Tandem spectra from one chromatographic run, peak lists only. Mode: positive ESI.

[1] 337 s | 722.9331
380.307 : 12
398.316 : 18
416.313 : 11
560.301 : 19
561.297 : 13
578.304 : 19
704.370 : 100
705.339 : 51
706.298 : 11
721.408 : 55

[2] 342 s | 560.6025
380.325 : 16
398.298 : 100
399.301 : 46
400.341 : 8

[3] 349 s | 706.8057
366.397 : 5
380.350 : 6
381.280 : 8
398.265 : 65
399.271 : 41
560.294 : 91
561.317 : 100
562.481 : 11
563.314 : 18
705.209 : 14

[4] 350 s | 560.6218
173.050 : 4
367.351 : 5
380.300 : 19
382.334 : 6
398.306 : 100
399.326 : 32
400.380 : 6
442.301 : 5
470.318 : 5
542.338 : 8

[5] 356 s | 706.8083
380.317 : 8
398.369 : 37
399.327 : 26
400.331 : 5
560.322 : 100
561.349 : 77
562.380 : 20
704.559 : 4

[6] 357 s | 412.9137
126.117 : 9
133.104 : 8
143.067 : 9
150.106 : 9
159.162 : 13
162.105 : 7
209.109 : 7
394.310 : 25
396.286 : 100
397.289 : 42

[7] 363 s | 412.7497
267.167 : 11
394.292 : 10
395.257 : 8
396.271 : 9
397.258 : 22
398.279 : 5
410.260 : 100

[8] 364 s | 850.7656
618.308 : 8
619.341 : 7
688.356 : 17
689.310 : 10
706.393 : 100
707.344 : 44
708.349 : 10
832.396 : 22
833.440 : 14
848.392 : 23

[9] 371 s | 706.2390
398.356 : 7
560.350 : 32
561.355 : 28
562.320 : 7
704.384 : 100

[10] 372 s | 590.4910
399.302 : 11
427.254 : 8
429.255 : 16
558.293 : 100
559.280 : 36
560.240 : 14
571.101 : 8
572.301 : 24
573.265 : 12
574.114 : 9

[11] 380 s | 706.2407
380.271 : 16
398.325 : 79
399.270 : 20
541.302 : 8
560.301 : 100
561.293 : 74
562.331 : 20
658.900 : 7
688.280 : 10
704.325 : 71

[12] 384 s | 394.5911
126.080 : 23
145.140 : 14
155.043 : 15
173.061 : 21
207.076 : 13
267.150 : 100
339.303 : 14
378.180 : 15
379.268 : 60
380.294 : 21

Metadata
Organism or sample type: Fungi
MS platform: amaZon X
Study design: Crude extracts of many fungal strains isolated from plant root endosphere were profiled by UPLC-ESI-MS/MS for chemotaxonomy. Each run is a different strain in pure culture.
Preparation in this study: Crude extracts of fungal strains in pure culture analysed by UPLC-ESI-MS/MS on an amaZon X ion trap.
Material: crude extract of pure fungal culture
Setting: root endosphere isolate
Method: UPLC-ESI-MS/MS, amaZon X
Dataset: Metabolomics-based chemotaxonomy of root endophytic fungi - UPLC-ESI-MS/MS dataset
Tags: Endophytes, Fungi
Repository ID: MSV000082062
